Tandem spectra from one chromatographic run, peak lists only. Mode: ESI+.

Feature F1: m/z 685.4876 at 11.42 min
389.2520  100
438.2915  71
380.2478  68
447.2972  61
467.3098  60
117.0911  58
679.4589  55
496.3307  55
621.4167  54
505.3372  50
175.1330  49
563.3783  40
525.3530  35
233.1769  33
115.0761  32
186.1243  30
409.2654  29
583.4011  29
680.4647  29
438.7915  27
157.1230  27
215.1452  26
525.8510  25
351.2270  24
408.2611  22
487.3237  21
409.7656  20
506.3426  20
371.2426  19
554.8777  19
622.4152  19
157.1060  18
467.8145  18
445.2748  18
99.0779  17
203.0954  16

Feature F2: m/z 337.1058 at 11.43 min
337.1063  100
335.1878  11

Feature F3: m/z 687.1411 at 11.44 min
687.1400  100
447.2943  8
438.2934  7
505.3352  5
117.0917  5
679.4619  5
409.2685  5
496.3313  5
467.3113  4
389.2517  4
380.2465  4
621.4175  4
525.3511  3
175.1334  3
563.3791  3
438.7881  3
233.1772  3
371.2426  3
467.8104  3
554.3729  2
680.4603  2
313.2010  2
186.1258  2
331.2096  2
496.8317  2
342.2235  2
525.8517  2
157.1222  2
99.0815  2
429.2845  2
506.3382  2
351.2257  2
215.1468  2
603.4161  1
197.1156  1
400.2655  1

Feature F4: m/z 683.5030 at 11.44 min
447.2932  100
438.2879  90
467.3123  73
389.2549  71
496.3316  71
117.0911  71
365.1370  67
505.3360  67
409.2719  66
380.2480  62
621.4191  61
679.4651  60
563.3788  59
366.1408  50
525.3578  49
175.1339  49
409.7703  48
438.7926  46
313.2010  46
186.1250  42
467.8109  40
99.0800  35
337.1100  34
554.3767  34
233.1758  33
157.1051  31
371.2411  29
351.2258  29
448.2939  29
554.8766  29
525.8534  28
157.1196  28
496.8349  27
380.7476  27
331.2105  25
583.3941  25

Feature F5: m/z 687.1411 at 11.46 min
687.1401  100
679.4606  6
389.2523  6
447.2934  6
409.2710  6
438.2920  6
505.3358  5
621.4188  5
467.3145  5
563.3798  4
496.3306  4
117.0903  4
525.3568  4
380.2470  3
313.1984  3
351.2259  3
409.7722  3
467.8162  3
186.1247  3
438.7923  3
233.1741  3
175.1334  3
371.2400  3
622.4229  2
157.1046  2
380.7531  2
496.8350  2
554.3701  2
273.1911  2
174.0722  2
232.1141  2
99.0815  2
448.2976  2
680.4633  2
115.0750  2
525.8537  1

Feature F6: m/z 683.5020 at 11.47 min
438.2917  100
447.2947  90
679.4584  83
467.3104  80
389.2519  78
505.3372  77
409.2697  75
117.0919  73
563.3774  71
175.1333  68
621.4208  63
186.1257  63
366.1383  59
467.8132  56
496.3324  55
409.7703  53
438.7891  47
351.2248  45
380.2449  43
525.3508  42
233.1775  40
337.1071  38
157.1216  36
313.2019  32
380.7463  32
503.3181  32
371.2401  32
496.8334  31
429.2838  31
506.3380  30
554.3782  30
365.1344  29
525.8568  28
680.4604  27
99.0810  27
331.2104  26

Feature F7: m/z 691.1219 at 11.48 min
687.4746  100
687.8087  83
688.1435  46
687.1420  19
688.4788  15
203.0936  8
688.8169  8
621.4177  5
679.4641  5
447.2917  5
481.2324  5
680.4652  5
249.0625  4
505.3375  4

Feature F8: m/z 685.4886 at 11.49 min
679.4604  100
389.2518  94
447.2919  92
505.3358  89
563.3757  85
438.2881  77
117.0919  76
467.3098  74
621.4195  72
496.3313  70
409.2693  67
175.1331  62
380.2482  60
554.3726  56
467.8108  56
186.1257  50
351.2255  49
233.1764  48
496.8342  44
409.7670  42
438.7917  42
525.3502  41
564.3806  39
448.2972  34
371.2383  32
680.4626  32
157.1219  31
380.7503  30
99.0798  29
506.3406  27
313.2002  27
273.1894  26
342.2242  26
115.0760  26
215.1450  26
390.2571  25

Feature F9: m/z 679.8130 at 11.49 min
365.1365  100
337.1061  46
447.2924  29
505.3332  26
467.3098  25
117.0917  24
366.1409  23
438.2904  21
389.2514  21
496.3306  19
409.2673  16
621.4200  15
175.1338  15
438.7908  14
351.2241  13
233.1746  12
380.2483  11
525.3491  11
467.8137  10
563.3792  9
157.1217  9
186.1240  9
496.8331  9
313.1988  7
487.3232  6
338.1077  6
157.1030  6
371.2460  6
603.4149  6
99.0813  6
554.3824  6
583.3934  5
342.2233  5
448.3000  5
115.0742  5
622.4272  5

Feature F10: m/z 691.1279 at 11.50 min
687.4759  100
687.8094  88
688.1441  49
687.1398  19
688.4789  19
621.4152  7
232.1146  6
679.4650  5
447.2908  5
365.1481  5
680.4691  5
597.3155  5
247.0479  4
174.0708  4
203.0951  4
563.3779  4
249.0648  4

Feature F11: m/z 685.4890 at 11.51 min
447.2939  100
409.2705  85
679.4604  85
438.2907  74
467.3099  71
389.2525  65
621.4191  61
505.3345  60
380.2486  55
563.3787  54
117.0914  54
496.3357  53
175.1333  52
525.3524  38
186.1236  36
233.1752  35
351.2274  34
157.1050  34
680.4628  32
467.8087  32
554.3756  32
496.8363  30
622.4234  29
438.7901  28
313.2010  27
409.7700  26
331.2092  26
429.2854  24
273.1872  24
87.0445  22
564.3765  21
157.1221  21
99.0813  21
215.1454  20
525.8549  20
115.0759  19

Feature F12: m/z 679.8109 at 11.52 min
365.1371  100
337.1054  54
438.2916  35
447.2946  31
505.3365  31
467.3103  26
366.1391  26
409.2668  26
563.3786  21
389.2521  20
496.3298  20
621.4187  20
380.2473  19
117.0907  19
157.1029  19
175.1334  18
438.7914  16
525.3528  15
554.3721  15
186.1253  14
313.2003  12
331.2112  12
496.8362  12
233.1774  11
338.1075  10
467.8159  10
351.2275  10
115.0759  9
371.2401  9
255.1586  9
429.2859  9
380.7493  8
87.0444  8
525.8501  8
583.3940  7
622.4199  7

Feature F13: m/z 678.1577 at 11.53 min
365.1377  100
337.1046  42
447.2946  29
409.2682  25
438.2924  24
467.3113  20
389.2520  17
496.3257  17
505.3331  17
117.0912  17
380.2496  16
366.1407  15
351.2263  13
525.3510  12
157.1062  11
338.1123  10
621.4181  10
157.1218  10
233.1754  10
438.7892  10
525.8531  9
380.7489  8
496.8367  8
409.7732  8
563.3745  7
175.1321  7
186.1241  7
622.4279  5
400.2646  5
87.0454  5
467.8066  5
554.3809  5
313.2033  5
331.2100  5
410.2758  5
390.2551  5

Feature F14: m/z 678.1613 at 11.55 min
365.1372  100
337.1065  45
438.2863  26
467.3109  24
389.2535  22
366.1422  20
496.3328  20
447.2964  20
380.2483  19
505.3379  18
117.0911  18
496.8315  16
409.2686  16
563.3795  14
313.1982  13
175.1334  12
525.3529  12
438.7896  12
467.8107  11
233.1749  11
331.2123  9
371.2450  8
338.1093  8
621.4120  7
157.1049  7
215.1443  7
351.7325  7
322.2075  7
409.7712  7
351.2200  6
244.1653  6
115.0757  6
342.2224  6
603.4106  6
157.1243  5
448.2959  5

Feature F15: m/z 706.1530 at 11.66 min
706.1522  100
365.1378  75
366.1397  21
505.3360  9
467.3095  8
438.2896  7
563.3830  6
115.0772  6
621.4222  6
679.4611  6
389.2470  5
117.0907  5
447.2901  5
380.2479  4
157.1251  4
554.3690  4
409.2659  4
525.8562  3
495.8235  3
525.3495  3
554.8760  3
445.2796  3

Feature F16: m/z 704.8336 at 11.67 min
365.1377  100
447.2965  13
366.1407  10
563.3746  9
621.4250  8
525.3535  7
496.3334  7
233.1752  7
117.0905  7
505.3351  6
389.2523  6
438.2955  6
115.0756  5
215.1463  5
175.1345  5
679.4637  5
186.1249  5
429.2827  5
387.2315  4
467.8174  4
99.0826  4
554.3752  4

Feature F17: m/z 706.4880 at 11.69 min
706.4886  100
365.1370  64
366.1391  10
496.3324  6
389.2514  6
679.4609  5
117.0909  5
505.3345  5
621.4178  4
525.3506  4
380.2464  4
467.3093  4
409.2714  4
175.1348  4
554.3764  4
409.7636  4
496.8293  4
367.1427  3
447.2917  3
351.2273  3
438.2941  3
553.3651  3
563.3779  3
233.1770  3
445.2758  3
157.0995  3

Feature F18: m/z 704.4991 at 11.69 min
365.1357  100
409.2682  16
366.1441  16
496.3355  14
563.3741  12
679.4564  11
117.0902  11
186.1253  9
467.3092  9
175.1358  9
380.2474  9
621.4161  9
505.3379  8
233.1762  8
467.8061  8
447.2849  8
525.3577  7
273.1841  6
389.2541  6
438.2848  6
244.1656  6
115.0730  6
445.2775  5
387.2398  5
438.7808  5
409.7694  5
496.8307  5
351.2287  5
583.4033  5
619.4155  5
371.2397  4
680.4630  4
331.2160  4
525.8584  4
291.2260  4

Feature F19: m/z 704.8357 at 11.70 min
365.1376  100
366.1422  17
438.2957  13
117.0905  13
447.2956  12
467.3073  11
380.2457  11
496.3324  11
186.1238  10
389.2482  10
505.3379  9
621.4273  8
679.4637  8
175.1366  8
409.2697  7
409.7756  7
115.0759  7
563.3738  7
371.2462  7
233.1770  7
438.7910  6
496.8306  6
554.8714  6
273.1882  5
99.0789  5
313.2025  5
525.3560  5
641.4418  5
525.8529  5
680.4714  5
351.2253  5
503.3189  5
554.3796  4
157.1230  4
408.2590  4
622.4343  4

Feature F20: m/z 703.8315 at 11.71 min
365.1373  100
679.4628  26
389.2477  24
380.2459  24
505.3361  23
496.3331  21
621.4216  19
117.0920  18
157.1030  17
447.2935  16
525.3529  16
409.2655  16
175.1338  15
438.2856  15
371.2424  14
438.7990  14
351.2299  14
467.3054  14
233.1762  13
115.0758  12
366.1440  12
554.3682  10
496.8303  10
563.3825  10
400.2591  10
342.2216  10
525.8618  9
313.2040  9
81.0311  8
466.2997  8
331.2132  8
429.2845  8
553.3579  8
197.1127  7
186.1248  7
409.7693  7

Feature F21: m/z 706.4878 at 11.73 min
706.4886  100
365.1377  35
366.1400  7
447.2933  7
409.2675  6
679.4615  6
438.2876  6
389.2523  5
438.7918  4
505.3365  4
563.3777  4
496.3341  4
175.1334  4
467.3058  4
621.4202  4
525.3511  3
313.2036  3
380.2473  3
117.0905  3
496.8341  3
554.3713  3
371.2426  3
554.8725  3
351.2260  3
186.1247  3
115.0764  2
244.1675  2
157.1049  2
409.7693  2
429.2878  2
506.3368  2
525.8597  2
680.4643  2
215.1456  2
331.2115  2
466.8063  2

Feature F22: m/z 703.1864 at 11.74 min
365.1382  100
409.2671  57
447.2926  54
438.2909  48
389.2503  43
117.0919  38
505.3340  38
679.4601  30
525.3555  30
233.1737  30
313.1973  29
467.3149  29
621.4206  29
563.3829  28
380.2482  27
467.8104  27
554.3770  23
438.7875  23
186.1253  23
175.1327  22
115.0760  20
409.7722  19
371.2419  18
215.1442  17
496.8351  16
525.8545  16
468.3173  16
157.1236  15
496.3289  15
554.8743  14
157.1041  14
680.4714  14
622.4187  13
380.7499  12
366.1390  12
448.2920  12

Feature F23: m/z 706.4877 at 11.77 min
706.4869  100
365.1362  20
438.2887  7
496.3339  6
447.2925  5
679.4626  5
409.2694  4
117.0913  4
563.3778  4
366.1403  4
467.3094  4
621.4206  4
389.2524  4
505.3355  4
380.2479  4
554.3723  3
186.1254  3
175.1325  3
409.7716  3
525.8548  2
157.1050  2
438.7928  2
525.3533  2
313.2002  2
496.8341  2
554.8772  2
564.3780  2
583.3987  2
233.1768  2
371.2443  2
506.3378  2
351.2267  2
331.2094  1
680.4647  1
408.2614  1

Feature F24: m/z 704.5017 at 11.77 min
365.1367  100
467.3072  49
447.2945  44
409.2690  40
679.4614  34
438.2899  33
496.3315  32
505.3337  31
389.2523  28
117.0900  28
621.4193  28
380.2468  27
175.1333  24
563.3807  24
438.7930  23
366.1398  22
186.1248  21
409.7726  20
496.8330  19
371.2411  18
525.3536  15
331.2076  14
233.1770  14
99.0813  14
554.3719  14
157.1032  13
157.1217  12
680.4702  12
467.8127  12
466.3017  11
554.8798  11
351.2267  11
525.8589  11
612.4156  11
506.3371  10
468.3137  10

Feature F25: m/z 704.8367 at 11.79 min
365.1379  100
438.2925  49
467.3094  47
679.4616  41
447.2918  39
117.0916  34
621.4212  33
496.3317  32
380.2486  32
389.2518  31
409.2670  30
563.3759  28
186.1249  27
505.3361  27
438.7889  23
175.1349  22
525.3510  22
496.8273  20
409.7716  18
583.3956  16
371.2379  16
366.1425  15
554.3688  15
157.1031  15
313.2002  15
351.2278  15
554.8764  14
622.4197  14
233.1755  14
380.7440  14
583.8976  14
467.8114  14
680.4588  13
99.0807  12
331.2101  12
157.1203  12

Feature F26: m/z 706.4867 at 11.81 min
706.4868  100
365.1373  10
447.2922  6
409.2671  5
438.2893  5
467.3091  4
496.3311  4
679.4629  4
380.2487  4
621.4193  4
389.2511  4
525.3553  4
505.3329  4
563.3771  3
117.0907  3
313.1986  3
175.1328  3
366.1393  3
554.3719  3
371.2407  2
467.8110  2
496.8344  2
186.1243  2
525.8497  2
680.4672  2
157.1046  2
583.3936  2
448.2954  2
564.3782  2
438.7921  2
351.2283  2
380.7486  2
409.7717  1
331.2113  1
99.0793  1
506.3532  1

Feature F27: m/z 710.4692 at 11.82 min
706.8202  100
707.1556  66
707.4877  26
365.1373  24
706.4904  17
707.8279  10
366.1402  7

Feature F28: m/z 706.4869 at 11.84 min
706.4869  100
365.1364  10
447.2937  5
467.3111  5
438.2895  5
496.3312  5
621.4213  5
409.2684  4
679.4613  4
380.2461  3
505.3365  3
525.3522  3
117.0917  3
389.2527  3
313.1985  3
563.3757  3
175.1332  3
366.1408  3
680.4623  2
351.2275  2
186.1246  2
438.7902  2
467.8139  2
525.8561  2
496.8290  2
583.3957  2
506.3366  2
371.2390  2
564.3801  2
157.1034  2
215.1445  2
99.0810  2
331.2078  1
409.7690  1
554.3736  1
448.2953  1

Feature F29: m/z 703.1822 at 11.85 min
409.2677  100
467.3074  93
438.2903  82
380.2466  80
365.1364  79
447.2923  70
505.3362  69
117.0912  65
679.4600  63
525.3557  60
496.3298  59
389.2527  56
621.4160  56
186.1258  52
563.3773  51
438.7941  39
233.1750  36
467.8119  35
175.1345  35
680.4624  35
313.2001  33
496.8339  33
409.7686  32
157.1056  29
554.3759  28
331.2112  27
351.2268  27
371.2422  26
554.8746  25
583.3959  25
448.2967  23
380.7490  22
525.8530  21
342.2226  20
506.3341  20
215.1472  20

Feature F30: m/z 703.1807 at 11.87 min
438.2894  100
365.1361  84
467.3112  74
409.2681  73
389.2507  73
679.4634  66
447.2922  61
496.3337  61
563.3755  60
505.3358  57
621.4204  53
380.2466  50
525.3519  50
438.7942  48
117.0895  44
175.1332  38
496.8310  36
351.2254  34
467.8107  33
409.7665  33
554.3735  32
313.1993  32
525.8515  30
680.4634  27
186.1268  25
506.3418  24
233.1748  24
157.1048  22
448.2980  20
371.2415  20
157.1233  19
622.4196  19
331.2126  18
612.4171  18
554.8725  17
380.7471  17

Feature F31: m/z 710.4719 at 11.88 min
706.8214  100
707.1566  68
707.4894  33
365.1376  22
706.4869  16
707.8240  9
366.1387  8

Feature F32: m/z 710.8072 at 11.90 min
707.1561  100
707.4919  49
365.1373  39
707.8279  22
706.8223  19
366.1413  13
174.0718  10
708.1502  5
367.1445  5
505.3365  4
679.4563  4

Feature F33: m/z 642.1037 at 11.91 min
642.1097  100
157.1229  13
115.9656  6

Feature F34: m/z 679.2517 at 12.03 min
365.1366  100
337.1057  52
366.1396  23
338.1096  7

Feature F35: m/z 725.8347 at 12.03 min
725.8362  100
467.3069  7
447.2929  6
409.2675  6
438.2874  6
525.3575  5
496.3333  5
563.3790  5
467.8038  5
389.2558  5
115.0745  4
679.4636  4
117.0905  4
505.3300  4
621.4193  4
380.2480  3
445.2771  3
554.8774  3
496.8374  3
157.1259  2
438.7939  2
233.1720  2
186.1252  2
379.2368  2
722.4879  2
244.1694  2
622.4213  2
215.1464  2
175.1371  2
612.4222  2
380.7455  2
503.3205  2
466.2978  2
409.7720  2
99.0796  2

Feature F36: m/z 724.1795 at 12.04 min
721.7353  100
721.9860  90
438.2907  79
721.4871  70
409.2646  63
496.3260  59
554.3735  56
505.3329  54
563.3689  53
117.0920  50
525.3503  50
175.1318  47
447.2919  46
467.3123  46
322.2045  43
157.1242  41
496.8291  37
621.4149  36
389.2549  35
722.4825  33
678.4396  33
670.4442  31
438.7918  31
448.2922  30
313.2011  30
641.9411  29
722.2281  29
706.1367  29
497.3376  27
583.8978  27
186.1241  24
679.4569  24
115.0762  24
437.7949  23
677.4450  22
380.7483  22

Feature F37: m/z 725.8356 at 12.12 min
725.8342  100
467.3102  4
438.2888  4
389.2486  4
117.0917  4
409.2710  4
679.4605  3
447.2934  3
496.3369  3
380.2477  2
505.3374  2
563.3804  2
175.1329  2
621.4123  2
438.7976  2
554.3761  2
186.1291  2
525.3536  2
371.2431  2
496.8315  2
583.3997  2
157.1221  2
99.0812  2
706.8186  2
337.1071  1
554.8756  1
467.8168  1
351.2277  1
313.2002  1
331.2124  1
680.4660  1
273.1891  1

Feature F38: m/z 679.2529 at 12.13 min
365.1367  100
337.1057  47
366.1410  24
338.1082  10

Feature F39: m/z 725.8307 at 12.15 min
725.8340  100
496.3313  3
706.4876  3
409.2697  3
679.4622  3
447.2924  3
467.3153  3
438.7937  2
525.3533  2
706.1529  2
496.8310  2
438.2879  2
467.8120  2
409.7710  2
380.2452  2
175.1321  2
722.2333  2
186.1247  2
117.0912  2
233.1764  2
505.3274  2
583.3919  2
351.2339  1
389.2546  1
621.4147  1
157.1202  1
371.2414  1
721.9875  1
722.4792  1
612.9183  1
563.3801  1
706.8276  1
81.0312  1
554.8733  1
612.4126  1

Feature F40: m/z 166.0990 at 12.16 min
124.0871  100
83.0611  24
148.0867  24
125.0855  12
123.0896  10
107.0605  8
164.1192  6
166.0970  5
147.0924  5
106.0653  5

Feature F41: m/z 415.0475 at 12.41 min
149.0601  100
105.0336  33
239.0014  27
283.0258  23
212.9841  14
150.9843  10
150.0636  9
195.0106  8
265.0164  7
284.0280  6
230.9965  5
168.9950  5
220.9907  5
257.0128  5
194.9724  4

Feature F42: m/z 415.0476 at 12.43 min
149.0602  100
105.0333  32
283.0271  19
239.0002  14
212.9839  11
195.0113  10
150.0641  8
150.9841  8
265.0165  7
230.9945  5

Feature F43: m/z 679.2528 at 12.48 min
365.1360  100
337.1055  49
366.1399  23
338.1082  9

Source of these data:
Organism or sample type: Homo sapiens
Mass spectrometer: maXis
Preparation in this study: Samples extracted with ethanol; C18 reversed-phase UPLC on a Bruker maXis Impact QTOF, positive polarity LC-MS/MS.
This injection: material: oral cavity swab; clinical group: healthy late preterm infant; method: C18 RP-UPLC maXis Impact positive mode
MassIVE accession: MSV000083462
